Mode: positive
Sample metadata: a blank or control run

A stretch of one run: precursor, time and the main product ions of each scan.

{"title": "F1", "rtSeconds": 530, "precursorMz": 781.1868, "peaks": {"115.0730": 133,"124.0860": 85,"175.1361": 123,"278.2358": 85,"308.8890": 90,"355.0767": 93,"371.1008": 125,"372.0918": 113,"372.1189": 105,"431.0886": 123,"447.1165": 151,"554.3827": 103,"760.6868": 80,"781.1841": 999}}

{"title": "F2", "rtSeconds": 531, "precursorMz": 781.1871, "peaks": {"175.1313": 219,"274.8637": 61,"285.0035": 66,"288.0215": 67,"301.0553": 57,"306.2028": 71,"349.2716": 49,"357.0598": 121,"373.1026": 113,"374.1069": 81,"505.3411": 61,"670.4392": 55,"771.2703": 62,"781.1885": 999}}

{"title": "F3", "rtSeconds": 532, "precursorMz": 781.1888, "peaks": {"108.0853": 100,"117.0888": 79,"175.1316": 243,"233.1745": 110,"285.0136": 172,"355.0711": 79,"356.0618": 108,"371.0887": 79,"407.3057": 87,"439.3248": 85,"448.1178": 95,"474.9873": 79,"778.5219": 75,"781.1877": 999}}

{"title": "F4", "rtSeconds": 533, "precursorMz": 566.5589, "peaks": {"275.2547": 62,"281.2832": 65,"281.3067": 93,"282.2797": 770,"283.2815": 111,"299.3099": 219,"309.3294": 146,"310.3108": 999,"311.3140": 198,"327.3385": 110,"328.3421": 60,"428.0897": 47,"547.5300": 48,"547.5577": 48}}

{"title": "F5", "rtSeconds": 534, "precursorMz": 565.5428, "peaks": {"281.2964": 208,"282.2486": 92,"282.2823": 958,"283.2836": 286,"299.3055": 280,"300.3094": 251,"309.3274": 163,"310.3091": 999,"311.3088": 163,"312.3187": 94,"327.3365": 206,"328.3417": 84,"342.7968": 80,"563.3666": 104}}

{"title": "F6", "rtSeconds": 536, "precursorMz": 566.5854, "peaks": {"117.0916": 66,"233.0782": 68,"281.2932": 303,"282.2801": 999,"283.2790": 282,"299.3064": 116,"300.3065": 158,"309.3257": 321,"310.3087": 877,"311.3150": 267,"312.3202": 95,"327.3391": 120,"328.3642": 66,"369.7427": 73}}

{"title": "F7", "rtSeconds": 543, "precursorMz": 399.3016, "peaks": {"119.0637": 444,"190.9074": 999,"230.8905": 622,"345.9760": 444,"378.0046": 511,"379.3174": 466,"393.9693": 466,"397.3022": 511,"397.3397": 666,"397.3840": 666}}

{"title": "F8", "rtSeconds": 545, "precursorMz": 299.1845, "peaks": {"80.9485": 95,"139.0684": 76,"178.9033": 85,"191.0867": 57,"217.1972": 82,"253.1751": 76,"254.1815": 60,"283.1721": 66,"297.2049": 50,"297.2420": 88,"299.1801": 999}}

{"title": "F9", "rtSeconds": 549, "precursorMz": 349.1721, "peaks": {"117.9576": 676,"158.9870": 705,"167.9366": 470,"207.0235": 647,"207.1420": 529,"240.0722": 999,"277.1124": 647,"291.1376": 500}}

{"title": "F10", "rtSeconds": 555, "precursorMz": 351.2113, "peaks": {"103.0786": 40,"237.1046": 42,"291.1183": 64,"349.1834": 999}}

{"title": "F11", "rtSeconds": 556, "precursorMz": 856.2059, "peaks": {"118.1006": 191,"225.0449": 239,"267.0498": 195,"299.0560": 167,"371.0930": 183,"802.8843": 274,"803.2192": 434,"803.5419": 263,"851.9119": 649,"852.2580": 318,"852.5893": 895,"852.9277": 167,"853.5703": 203,"856.2010": 999}}

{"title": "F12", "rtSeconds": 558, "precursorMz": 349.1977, "peaks": {"101.0601": 364,"184.8891": 229,"223.1325": 283,"244.9187": 324,"294.1734": 418,"306.2024": 229,"347.1316": 297,"347.1632": 999}}

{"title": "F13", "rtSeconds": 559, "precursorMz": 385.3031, "peaks": {"118.0845": 533,"137.0614": 888,"173.0797": 755,"216.1375": 533,"217.0792": 510,"245.0417": 555,"282.8186": 621,"311.1314": 621,"312.8136": 577,"322.2992": 555,"338.3435": 710,"383.2007": 954,"383.2829": 688,"383.3167": 999}}

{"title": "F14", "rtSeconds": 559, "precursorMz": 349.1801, "peaks": {"137.0697": 37,"151.1005": 48,"154.0637": 34,"216.1024": 27,"244.0687": 27,"347.2439": 58,"349.1847": 999}}

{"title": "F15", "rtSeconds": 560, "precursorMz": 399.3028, "peaks": {"115.9675": 627,"133.9710": 525,"181.0810": 440,"223.0867": 373,"230.1302": 627,"233.0750": 457,"284.8077": 373,"337.7899": 440,"368.0053": 999,"373.9530": 423,"379.1711": 491,"397.2877": 491,"397.3321": 627,"397.3841": 542}}

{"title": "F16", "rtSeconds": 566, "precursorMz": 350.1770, "peaks": {"95.0318": 418,"99.0773": 395,"120.0054": 697,"133.0683": 534,"133.0873": 999,"150.0650": 534,"151.0935": 418,"190.1306": 697,"199.2025": 720,"213.0519": 651,"319.1326": 395,"324.9310": 674}}

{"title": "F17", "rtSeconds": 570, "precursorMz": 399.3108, "peaks": {"123.0434": 86,"139.0714": 92,"190.9028": 57,"322.3226": 70,"334.1505": 67,"341.2724": 63,"351.9713": 92,"358.0443": 79,"378.0027": 57,"396.9388": 63,"397.1995": 73,"397.2924": 92,"399.3058": 999}}

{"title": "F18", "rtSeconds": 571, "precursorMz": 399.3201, "peaks": {"74.9364": 594,"115.9618": 891,"190.8868": 567,"190.9092": 783,"263.1243": 594,"267.1227": 621,"285.0110": 999,"323.1375": 675,"335.9709": 917,"343.1937": 810,"365.1514": 837,"373.9444": 702,"397.2888": 621,"397.3293": 972}}

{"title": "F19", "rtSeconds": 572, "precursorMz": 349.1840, "peaks": {"123.0463": 48,"152.9561": 45,"156.0569": 21,"162.1217": 34,"191.0714": 28,"201.0359": 25,"252.1208": 23,"349.1865": 999}}

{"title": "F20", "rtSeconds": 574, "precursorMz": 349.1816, "peaks": {"173.0750": 41,"212.8680": 30,"231.1439": 37,"295.0065": 37,"333.1967": 26,"347.1826": 110,"349.1841": 999}}

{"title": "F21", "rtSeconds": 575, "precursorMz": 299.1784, "peaks": {"90.9693": 72,"160.0354": 87,"219.1678": 69,"222.0975": 63,"225.1407": 72,"233.9022": 84,"237.0368": 60,"253.1767": 90,"257.9109": 60,"268.0591": 60,"283.1837": 114,"297.1846": 102,"297.2450": 114,"299.1823": 999}}

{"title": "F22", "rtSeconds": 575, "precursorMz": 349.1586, "peaks": {"213.1461": 269,"225.1162": 256,"245.0328": 307,"323.9627": 243,"336.1906": 256,"347.1118": 269,"347.1773": 999,"347.2211": 205}}

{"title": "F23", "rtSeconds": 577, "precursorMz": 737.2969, "peaks": {"101.0915": 66,"268.1620": 108,"270.1077": 71,"285.1690": 73,"402.9979": 71,"491.3582": 75,"532.3488": 66,"569.3821": 999,"570.3801": 163,"627.7267": 90,"702.6638": 99,"728.5023": 97,"733.1772": 71,"734.1860": 80}}

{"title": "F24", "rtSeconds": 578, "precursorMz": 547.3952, "peaks": {"82.9380": 82,"113.1447": 126,"165.0205": 75,"193.0103": 206,"203.1091": 75,"219.1360": 82,"253.0860": 95,"305.1399": 999,"306.1423": 131,"307.1258": 113,"307.1450": 118,"323.1470": 227,"324.1633": 72,"346.1651": 98}}

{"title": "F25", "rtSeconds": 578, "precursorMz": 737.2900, "peaks": {"264.1689": 107,"270.1416": 95,"322.2073": 91,"349.2733": 117,"371.2357": 104,"380.2686": 110,"458.2609": 224,"569.3832": 999,"570.3841": 485,"590.0619": 117,"692.2160": 104,"720.1969": 117,"735.0096": 113,"735.2374": 158}}

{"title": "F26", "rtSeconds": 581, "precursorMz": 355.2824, "peaks": {"244.0983": 67,"259.2090": 74,"299.1661": 60,"330.8727": 74,"353.0851": 94,"353.1679": 57,"353.2732": 60,"353.7196": 107,"355.2827": 999}}

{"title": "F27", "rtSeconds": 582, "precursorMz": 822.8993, "peaks": {"99.0647": 284,"166.1247": 254,"175.1386": 230,"260.1870": 284,"267.1756": 261,"321.1476": 284,"644.4276": 238,"670.2729": 230,"768.5740": 246,"798.0338": 238,"818.8279": 277,"819.5576": 269,"820.9123": 400,"822.8960": 999}}

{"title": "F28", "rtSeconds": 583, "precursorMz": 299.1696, "peaks": {"129.9857": 562,"135.0053": 687,"138.9274": 999,"146.0903": 843,"170.0196": 999,"178.0735": 874,"253.1825": 718,"255.1428": 624,"260.0700": 718,"271.9223": 687,"274.8005": 656,"279.1696": 624,"284.1763": 562,"297.1357": 656}}

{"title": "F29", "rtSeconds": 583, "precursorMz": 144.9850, "peaks": {"121.9668": 999,"123.0288": 43,"123.9632": 88,"131.9616": 127,"144.9812": 240}}

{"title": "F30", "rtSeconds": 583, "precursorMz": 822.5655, "peaks": {"159.1431": 129,"233.0741": 106,"273.1797": 119,"298.8851": 116,"314.8041": 106,"331.8242": 119,"670.9557": 163,"762.5468": 176,"819.1626": 123,"819.5802": 119,"820.5718": 182,"820.8903": 119,"820.9277": 123,"822.5661": 999}}

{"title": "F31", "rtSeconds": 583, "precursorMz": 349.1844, "peaks": {"123.0806": 27,"180.9917": 30,"223.0990": 27,"227.1162": 27,"239.9696": 31,"307.1265": 32,"333.2072": 50,"347.0189": 30,"347.1586": 66,"349.1862": 999}}

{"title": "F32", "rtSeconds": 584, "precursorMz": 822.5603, "peaks": {"108.0857": 159,"186.1277": 69,"228.1026": 74,"263.1246": 88,"267.0076": 71,"311.8975": 137,"394.2877": 77,"487.0246": 80,"737.4958": 102,"779.2883": 80,"820.5204": 121,"820.5834": 71,"820.9422": 107,"822.5663": 999}}

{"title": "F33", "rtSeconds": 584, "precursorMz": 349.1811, "peaks": {"82.9505": 44,"109.0688": 70,"115.0560": 35,"210.0816": 46,"291.1512": 54,"331.1857": 57,"333.1889": 87,"347.1308": 44,"347.1904": 57,"349.1843": 999}}

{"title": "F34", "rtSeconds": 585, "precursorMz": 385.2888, "peaks": {"127.0747": 64,"137.0546": 52,"138.0641": 31,"142.1248": 56,"244.8850": 52,"259.0149": 46,"291.0683": 35,"291.8326": 35,"338.3512": 95,"383.2718": 187,"383.3290": 52,"385.2930": 999}}

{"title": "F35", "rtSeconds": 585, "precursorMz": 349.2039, "peaks": {"80.9525": 846,"135.0076": 564,"140.0033": 743,"181.0904": 461,"202.9842": 461,"209.0842": 538,"231.1025": 640,"237.1489": 999,"281.1341": 692,"282.9053": 666,"330.9694": 436,"347.1957": 922}}

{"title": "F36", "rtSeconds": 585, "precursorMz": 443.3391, "peaks": {"113.0431": 50,"137.0560": 38,"190.9693": 36,"227.1282": 52,"237.0697": 67,"331.1924": 38,"347.9779": 40,"353.1254": 56,"441.2207": 103,"441.2664": 59,"441.3277": 65,"441.3488": 77,"443.3391": 999}}

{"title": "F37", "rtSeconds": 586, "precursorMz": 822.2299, "peaks": {"83.0885": 80,"117.0948": 87,"137.1044": 172,"175.1335": 90,"179.1201": 82,"268.8134": 80,"349.2229": 80,"447.3158": 112,"612.4143": 85,"769.5428": 87,"769.7442": 82,"800.7918": 87,"806.2868": 95,"822.2357": 999}}

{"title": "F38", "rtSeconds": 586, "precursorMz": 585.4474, "peaks": {"80.9496": 59,"118.0959": 52,"123.0401": 42,"173.0768": 43,"190.9028": 140,"227.0994": 62,"248.8611": 85,"327.1472": 48,"344.1502": 43,"349.1735": 48,"380.9539": 42,"409.3021": 51,"583.2638": 51,"585.4503": 999}}

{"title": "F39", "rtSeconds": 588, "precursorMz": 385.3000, "peaks": {"134.9608": 270,"173.1198": 216,"195.1305": 445,"272.0525": 324,"272.1541": 229,"291.0744": 229,"338.3464": 526,"371.1329": 324,"383.1582": 297,"383.2746": 999,"383.3199": 432}}

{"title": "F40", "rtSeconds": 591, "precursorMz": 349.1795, "peaks": {"171.0109": 510,"181.0847": 469,"221.0834": 448,"235.0864": 387,"247.1182": 408,"293.1254": 448,"303.1570": 551,"347.1742": 999,"347.2000": 632}}

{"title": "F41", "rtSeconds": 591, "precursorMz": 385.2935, "peaks": {"127.0354": 44,"163.1121": 37,"180.1073": 49,"202.0703": 40,"211.1292": 54,"265.1240": 42,"339.0943": 31,"367.0000": 35,"383.2793": 202,"383.3094": 127,"385.2914": 999}}

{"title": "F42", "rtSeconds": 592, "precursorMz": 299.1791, "peaks": {"89.0575": 94,"90.9727": 120,"125.0964": 57,"129.9903": 125,"132.9877": 63,"135.0037": 57,"151.1104": 68,"184.8866": 60,"196.1047": 91,"210.0818": 71,"240.0364": 65,"253.2078": 85,"283.1680": 120,"299.1809": 999}}

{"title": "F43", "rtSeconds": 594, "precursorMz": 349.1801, "peaks": {"146.9670": 25,"161.1301": 15,"173.0107": 23,"220.1376": 18,"232.9731": 14,"246.8431": 22,"265.1579": 22,"289.2128": 16,"303.1063": 27,"324.9211": 20,"341.9742": 23,"347.1747": 45,"347.2451": 27,"349.1820": 999}}

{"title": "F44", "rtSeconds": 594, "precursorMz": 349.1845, "peaks": {"130.9960": 34,"163.1141": 29,"233.0796": 24,"260.9589": 25,"264.1378": 20,"283.1921": 21,"293.1079": 37,"305.8751": 25,"327.7248": 36,"333.2023": 37,"347.1696": 55,"349.1849": 999}}

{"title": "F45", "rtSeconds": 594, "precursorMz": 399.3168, "peaks": {"80.9477": 269,"117.9598": 280,"133.9847": 370,"196.1222": 314,"216.0235": 269,"222.9504": 370,"238.1051": 337,"264.9818": 382,"327.0457": 269,"329.1158": 370,"368.0069": 426,"397.1768": 303,"397.3014": 999,"397.3911": 280}}

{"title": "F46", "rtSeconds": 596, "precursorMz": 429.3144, "peaks": {"101.0595": 171,"127.1088": 137,"203.0517": 137,"212.0338": 137,"239.0904": 116,"261.0656": 109,"272.0168": 123,"284.8242": 123,"302.9485": 164,"315.0139": 164,"339.1992": 157,"359.0404": 137,"427.1977": 164,"427.3066": 999}}

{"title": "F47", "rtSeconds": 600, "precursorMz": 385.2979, "peaks": {"80.9482": 40,"82.9463": 54,"139.0738": 59,"165.0879": 54,"215.0218": 56,"252.1766": 61,"262.0149": 52,"309.1752": 66,"358.9547": 52,"369.1945": 45,"382.7042": 40,"383.1458": 59,"383.2840": 155,"385.2935": 999}}

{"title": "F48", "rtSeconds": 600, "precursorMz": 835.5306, "peaks": {"173.0806": 999,"206.0143": 104,"351.2415": 121,"429.2849": 136,"495.3412": 92,"685.4241": 107,"803.2448": 90,"808.8371": 92,"831.2859": 115,"831.5803": 92,"831.9056": 124,"831.9734": 101,"832.5646": 121,"833.6005": 101}}

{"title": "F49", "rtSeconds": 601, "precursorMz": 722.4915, "peaks": {"383.1529": 47,"439.2036": 56,"495.2626": 82,"551.3310": 90,"552.3375": 51,"607.4042": 66,"663.4456": 183,"664.4648": 62,"665.4716": 61,"685.4365": 999,"686.4472": 334,"687.4345": 55,"719.4119": 56,"719.6859": 46}}

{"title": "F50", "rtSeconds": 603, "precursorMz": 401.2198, "peaks": {"190.8979": 65,"219.1216": 83,"237.0063": 70,"280.0692": 70,"288.9791": 63,"345.1614": 73,"352.6819": 163,"353.3227": 123,"354.1154": 60,"354.1804": 70,"360.1901": 80,"378.1976": 63,"386.0630": 63,"399.3080": 999}}

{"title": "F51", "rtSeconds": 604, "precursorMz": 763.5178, "peaks": {"101.0708": 999,"408.1503": 84,"460.8096": 71,"533.3394": 62,"563.4725": 69,"594.8818": 69,"666.3123": 64,"687.4588": 69,"706.1644": 67,"742.2888": 62,"760.0081": 75,"760.5397": 73,"761.5191": 131,"763.5175": 103}}

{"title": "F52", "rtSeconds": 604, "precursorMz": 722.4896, "peaks": {"383.1386": 54,"439.2053": 50,"495.2631": 59,"551.3254": 103,"607.3894": 75,"663.4515": 109,"664.4571": 93,"685.4364": 999,"686.4396": 364,"718.7397": 51,"720.4075": 57}}

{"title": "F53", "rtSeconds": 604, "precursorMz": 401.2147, "peaks": {"188.9668": 56,"190.9060": 62,"235.0078": 88,"265.0351": 65,"303.1571": 67,"311.8231": 62,"342.0477": 65,"344.6626": 112,"352.6777": 205,"353.1778": 84,"353.6694": 73,"372.8976": 56,"378.3986": 56,"399.3073": 999}}

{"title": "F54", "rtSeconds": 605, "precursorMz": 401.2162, "peaks": {"80.9427": 44,"262.0677": 47,"264.0404": 47,"333.0193": 45,"346.6599": 50,"352.6802": 265,"353.1763": 127,"353.6779": 107,"354.1691": 94,"368.0027": 83,"378.0003": 196,"387.0045": 56,"390.2133": 66,"399.3092": 999}}

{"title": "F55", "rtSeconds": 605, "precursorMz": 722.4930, "peaks": {"327.0793": 44,"439.2015": 53,"495.2660": 80,"553.3427": 46,"607.3952": 72,"663.4550": 132,"664.4566": 115,"685.4357": 999,"686.4374": 277,"720.4047": 46}}

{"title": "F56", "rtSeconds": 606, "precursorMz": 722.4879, "peaks": {"439.1971": 67,"495.2697": 125,"551.3231": 74,"552.3326": 47,"607.3918": 63,"663.4626": 56,"664.4563": 74,"685.4334": 999,"686.4407": 267}}

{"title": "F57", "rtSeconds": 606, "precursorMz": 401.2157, "peaks": {"117.9626": 67,"139.0844": 70,"191.1451": 137,"224.0180": 96,"278.0844": 101,"297.1161": 75,"352.6831": 169,"353.6935": 99,"354.1801": 89,"354.6915": 84,"389.6927": 91,"391.2273": 77,"399.2281": 63,"399.3075": 999}}

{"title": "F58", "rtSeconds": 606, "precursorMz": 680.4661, "peaks": {"118.0977": 181,"282.2099": 148,"327.0801": 139,"357.8996": 160,"383.1357": 181,"409.7806": 190,"439.2082": 169,"495.2691": 539,"551.3275": 308,"554.3768": 148,"608.3866": 143,"663.4468": 746,"664.4548": 426,"680.4678": 999}}

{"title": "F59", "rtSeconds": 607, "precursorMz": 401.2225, "peaks": {"117.9596": 57,"121.9766": 64,"147.1138": 68,"147.9503": 57,"214.9866": 61,"246.9213": 57,"338.9893": 79,"345.1628": 66,"352.6852": 97,"353.1856": 90,"354.7078": 108,"373.1017": 61,"390.1987": 66,"399.3100": 999}}

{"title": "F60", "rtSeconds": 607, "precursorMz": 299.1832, "peaks": {"142.1682": 55,"204.9687": 50,"215.1600": 55,"254.1955": 50,"272.8577": 65,"297.1253": 55,"297.1897": 70,"297.2483": 47,"299.1822": 999}}

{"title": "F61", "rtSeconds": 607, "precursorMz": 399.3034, "peaks": {"97.0651": 54,"159.9582": 43,"207.0984": 47,"247.9435": 50,"261.1132": 45,"262.0483": 100,"352.6806": 115,"377.6877": 52,"382.1955": 61,"383.9991": 50,"390.2087": 79,"397.2163": 63,"397.3039": 75,"399.3073": 999}}

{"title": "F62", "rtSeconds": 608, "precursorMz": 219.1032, "peaks": {"95.0870": 141,"125.0716": 170,"153.9354": 214,"155.9304": 244,"158.1565": 126,"162.0998": 141,"176.9712": 163,"179.1062": 155,"194.9694": 192,"217.0835": 155,"217.1078": 999}}

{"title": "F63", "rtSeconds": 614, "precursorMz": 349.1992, "peaks": {"109.0773": 452,"156.0162": 433,"213.0839": 509,"226.9478": 358,"245.1203": 321,"254.9037": 396,"287.0946": 641,"308.0162": 471,"313.0241": 490,"330.2153": 377,"347.0262": 339,"347.1316": 999,"347.1681": 528,"347.2153": 452}}

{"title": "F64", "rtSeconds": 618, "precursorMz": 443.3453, "peaks": {"80.9479": 510,"121.0281": 531,"134.0020": 723,"135.0006": 595,"185.0000": 510,"218.9164": 574,"303.0024": 680,"353.6717": 723,"376.1747": 574,"390.6921": 616,"440.3591": 595,"441.0746": 701,"441.2361": 850,"441.3609": 999}}

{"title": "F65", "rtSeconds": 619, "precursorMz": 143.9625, "peaks": {"115.9629": 59,"116.9689": 67,"117.9760": 43,"121.9660": 999,"131.9550": 118,"133.9771": 56}}

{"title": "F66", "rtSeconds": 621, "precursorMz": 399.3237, "peaks": {"115.9648": 980,"133.9787": 596,"148.9348": 480,"178.0905": 423,"233.0684": 538,"247.9224": 442,"250.9696": 442,"274.9719": 634,"333.0347": 480,"376.9994": 461,"378.0010": 461,"388.0016": 480,"397.1291": 500,"397.2974": 999}}

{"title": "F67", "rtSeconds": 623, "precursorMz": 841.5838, "peaks": {"331.2215": 100,"376.2578": 113,"583.8965": 116,"584.4178": 120,"674.3505": 93,"679.4885": 103,"769.5447": 136,"781.5538": 110,"788.1891": 126,"799.3135": 96,"822.3750": 149,"838.8063": 113,"839.5977": 153,"841.5772": 999}}

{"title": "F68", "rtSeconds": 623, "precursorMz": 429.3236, "peaks": {"91.9809": 78,"101.0812": 81,"116.9464": 91,"193.0795": 72,"207.0619": 75,"209.0788": 85,"228.8771": 65,"229.0785": 59,"319.0269": 55,"369.2346": 104,"389.1019": 62,"427.2058": 120,"427.3076": 283,"429.3192": 999}}

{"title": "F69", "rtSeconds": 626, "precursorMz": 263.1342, "peaks": {"148.9635": 52,"150.9603": 65,"213.8796": 52,"235.9046": 75,"251.9111": 130,"253.8976": 124,"261.1296": 999}}

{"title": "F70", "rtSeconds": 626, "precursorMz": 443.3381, "peaks": {"80.9484": 476,"170.9831": 380,"173.0821": 365,"190.9022": 349,"203.0461": 492,"274.9890": 349,"305.0814": 444,"374.9952": 460,"418.9804": 365,"441.0257": 460,"441.1683": 396,"441.2162": 365,"441.3192": 999,"441.3522": 809}}

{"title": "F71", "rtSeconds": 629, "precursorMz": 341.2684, "peaks": {"115.9642": 52,"133.0879": 47,"137.0626": 50,"163.9068": 55,"204.9890": 42,"211.0887": 57,"213.0193": 42,"225.0692": 57,"229.0381": 47,"236.9306": 45,"247.9204": 64,"282.1642": 47,"341.2669": 999}}

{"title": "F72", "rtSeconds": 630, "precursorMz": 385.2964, "peaks": {"117.9603": 33,"120.9854": 45,"131.0756": 38,"261.0445": 43,"315.0154": 40,"324.9071": 40,"327.0937": 42,"332.8822": 38,"383.2729": 154,"385.2966": 999}}
